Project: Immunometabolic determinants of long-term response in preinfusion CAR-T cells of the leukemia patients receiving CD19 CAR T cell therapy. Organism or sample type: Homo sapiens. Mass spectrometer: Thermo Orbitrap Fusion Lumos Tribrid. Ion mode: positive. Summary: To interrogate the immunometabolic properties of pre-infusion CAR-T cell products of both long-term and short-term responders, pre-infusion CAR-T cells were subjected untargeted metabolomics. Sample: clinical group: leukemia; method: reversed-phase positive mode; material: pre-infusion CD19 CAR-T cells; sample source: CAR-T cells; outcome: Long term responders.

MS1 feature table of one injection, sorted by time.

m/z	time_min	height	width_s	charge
767.0087	5.21	2.3e5	4	-
1245.6338	5.21	2.3e5	3	-
124.0869	5.22	9.8e5	18	-
766.7003	5.22	7.1e5	4	-
711.9372	5.22	7.0e5	3	-
830.5080	5.22	6.1e5	3	-
766.7782	5.22	5.5e5	4	-
712.0797	5.22	5.3e5	4	-
712.2233	5.22	4.5e5	2	-
711.8647	5.22	4.5e5	3	2
766.6237	5.22	4.4e5	4	-
766.5464	5.22	3.9e5	3	-
744.8633	5.22	3.9e5	4	-
830.3412	5.22	3.9e5	5	3
996.5073	5.22	3.8e5	3	-
830.8431	5.22	3.6e5	4	-
1107.0063	5.22	3.1e5	3	3
744.7719	5.22	2.9e5	4	-
996.2080	5.22	2.9e5	3	2
712.2950	5.22	2.9e5	3	-
1106.8959	5.22	2.9e5	4	3
744.5893	5.22	2.8e5	4	-
905.9174	5.22	2.8e5	5	-
116.1069	5.22	2.7e5	11	-
996.3076	5.22	2.6e5	4	-
766.4701	5.22	2.4e5	6	-
909.7188	5.22	2.3e5	3	3
906.0995	5.22	2.2e5	4	-
1245.3821	5.22	1.8e5	3	-
712.1511	5.23	7.0e5	3	1
1224.3813	5.23	6.2e5	4	-
905.8259	5.23	5.1e5	3	-
1428.1090	5.23	5.1e5	3	-
906.0081	5.23	4.9e5	3	-
744.6805	5.23	4.7e5	4	-
818.9478	5.23	4.5e5	3	-
712.0085	5.23	4.4e5	4	-
819.0478	5.23	4.2e5	4	-
909.8285	5.23	4.2e5	4	-
1224.8119	5.23	4.0e5	3	-
819.1487	5.23	4.0e5	4	-
996.4077	5.23	3.6e5	5	-
664.6083	5.23	3.4e5	4	-
1023.4304	5.23	2.9e5	3	-
905.7353	5.23	2.8e5	3	-
660.0572	5.23	2.5e5	3	-
664.6757	5.23	2.4e5	4	-
996.6081	5.23	2.4e5	4	-
1169.7810	5.23	2.4e5	3	-
1106.7849	5.23	2.4e5	4	3
910.2758	5.23	2.3e5	4	-
1169.4925	5.23	2.1e5	3	-
664.7426	5.23	2.1e5	2	-
548.2918	5.23	2.1e5	3	-
744.4975	5.23	2.1e5	3	-
1169.6356	5.23	2.0e5	4	-
819.5491	5.23	1.9e5	3	-
1427.9409	5.23	1.8e5	6	3
857.2700	5.24	1.6e6	3	2
1071.3346	5.24	1.3e6	3	-
1071.4604	5.24	1.3e6	3	-
952.7442	5.24	1.3e6	4	-
952.8556	5.24	1.2e6	3	-
952.2983	5.24	9.5e5	3	3
1071.8363	5.24	8.4e5	4	-
779.2458	5.24	8.1e5	4	-
779.9745	5.24	8.0e5	3	-
830.4247	5.24	7.4e5	3	3
1224.5253	5.24	6.5e5	3	-
659.6714	5.24	6.1e5	3	-
705.1400	5.24	5.6e5	3	-
704.9725	5.24	5.3e5	3	3
953.0781	5.24	5.2e5	4	-
659.8253	5.24	5.1e5	4	-
1224.2387	5.24	4.8e5	3	-
1428.4434	5.24	4.6e5	4	-
659.9798	5.24	4.4e5	2	-
769.0608	5.24	4.4e5	3	-
780.1572	5.24	4.2e5	2	-
768.9688	5.24	4.0e5	3	-
769.4246	5.24	3.9e5	3	-
818.8478	5.24	3.8e5	4	2
1071.0837	5.24	3.4e5	3	-
910.1642	5.24	3.1e5	4	-
909.9404	5.24	3.0e5	4	-
659.5951	5.24	2.8e5	3	-
744.9544	5.24	2.5e5	4	-
830.2571	5.24	2.5e5	3	3
123.1168	5.24	2.3e5	6	-
1023.5560	5.24	2.3e5	4	-
651.0536	5.24	2.2e5	3	-
906.3735	5.24	1.8e5	3	-
1223.9516	5.24	1.7e5	3	-
664.4744	5.24	1.7e5	5	-
1071.5854	5.25	1.4e6	4	-
714.4765	5.25	1.3e6	3	3
714.9774	5.25	1.3e6	3	1
779.8838	5.25	1.2e6	4	-
857.1694	5.25	1.2e6	3	2
659.9025	5.25	7.9e5	3	-
1071.2092	5.25	6.9e5	4	2
714.3929	5.25	6.7e5	3	-
769.3336	5.25	6.4e5	3	-
715.0615	5.25	6.4e5	3	-
1224.9541	5.25	5.5e5	2	-
857.8715	5.25	5.4e5	4	-
1071.9608	5.25	5.3e5	3	-
1224.6677	5.25	5.3e5	4	-
659.7483	5.25	4.9e5	4	-
705.0565	5.25	4.8e5	3	3
857.0688	5.25	4.4e5	4	1
846.0663	5.25	4.0e5	3	-
857.9720	5.25	3.8e5	3	-
1224.0951	5.25	3.8e5	3	1
1072.0864	5.25	3.8e5	3	-
846.2672	5.25	3.7e5	3	-
939.8496	5.25	3.5e5	4	-
819.2481	5.25	3.5e5	4	-
1428.7777	5.25	3.5e5	3	-
939.9624	5.25	2.7e5	3	-
845.8656	5.25	2.6e5	4	2
718.1461	5.25	2.4e5	4	-
783.4297	5.25	2.0e5	4	-
957.1904	5.25	1.8e5	4	-
705.2234	5.26	5.9e5	3	-
769.2418	5.26	4.3e5	4	-
780.0658	5.26	3.8e5	4	-
952.1862	5.26	3.6e5	6	1
845.9656	5.26	3.6e5	3	-
769.5169	5.26	3.5e5	3	-
769.1515	5.26	3.4e5	6	-
783.2489	5.26	2.3e5	3	-
783.5215	5.26	2.1e5	3	-
989.9093	5.26	1.9e5	2	-
608.3855	5.27	3.9e5	3	-
939.7392	5.27	2.7e5	5	3
940.1832	5.27	2.6e5	3	-
846.1656	5.27	2.1e5	4	-
169.0859	5.29	5.9e5	7	-
232.1909	5.29	4.8e5	3	-
131.1178	5.30	1.4e6	34	-
1057.5330	5.30	2.3e5	5	-
881.2767	5.31	3.4e5	4	-
1057.0664	5.31	2.0e5	6	-
1057.2657	5.32	5.8e5	3	-
1057.1987	5.32	4.7e5	4	-
991.2489	5.32	4.1e5	5	-
991.0617	5.32	3.5e5	4	-
991.1236	5.32	3.2e5	5	-
1132.7112	5.32	3.1e5	3	-
933.2361	5.32	3.0e5	4	-
1057.1319	5.32	2.9e5	4	3
1132.7836	5.32	2.7e5	5	-
933.0001	5.32	2.7e5	4	-
990.9980	5.32	2.6e5	3	2
932.8232	5.32	2.4e5	4	-
1321.2438	5.32	1.9e5	2	-
1067.0764	5.32	1.8e5	4	-
991.1859	5.32	5.1e5	3	-
933.0603	5.32	4.6e5	3	-
932.8829	5.32	4.2e5	5	-
1132.4965	5.32	3.9e5	3	-
932.7641	5.32	3.9e5	3	-
991.3749	5.32	3.7e5	4	-
933.1185	5.32	3.4e5	4	-
881.0564	5.32	2.6e5	4	3
991.3122	5.32	2.5e5	4	-
1056.9985	5.32	2.3e5	3	3
1067.1679	5.32	2.3e5	3	-
1219.9205	5.32	2.2e5	3	-
1219.7665	5.32	2.1e5	5	-
264.1595	5.32	2.1e5	3	-
933.1763	5.32	1.8e5	7	-
991.6258	5.32	1.8e5	3	-
881.1685	5.33	3.3e5	4	-
991.4368	5.33	2.9e5	3	-
1132.8548	5.33	2.6e5	5	-
1219.8423	5.33	2.3e5	3	-
834.8966	5.33	2.3e5	3	-
933.2929	5.33	2.2e5	3	-
1132.6396	5.33	2.0e5	4	-
453.3437	5.33	1.9e5	3	-
978.3225	5.33	1.8e5	4	-
218.2115	5.34	9.7e5	3	1
652.4118	5.34	4.0e5	3	-
903.2988	5.34	2.7e5	4	-
932.9412	5.34	2.5e5	6	-
978.2376	5.34	1.9e5	3	-
1219.5353	5.34	1.8e5	4	-
1132.5685	5.34	1.7e5	4	-
284.2068	5.35	6.4e5	3	-
881.3339	5.35	2.5e5	7	-
1219.6113	5.35	2.2e5	4	-
1067.2611	5.35	1.9e5	3	-
192.1020	5.36	1.2e6	5	1
198.1277	5.39	1.7e5	2	-
213.1121	5.43	1.8e5	6	-
436.1748	5.46	3.3e5	3	-
118.0862	5.49	1.3e6	26	-
815.3292	5.50	2.2e5	4	-
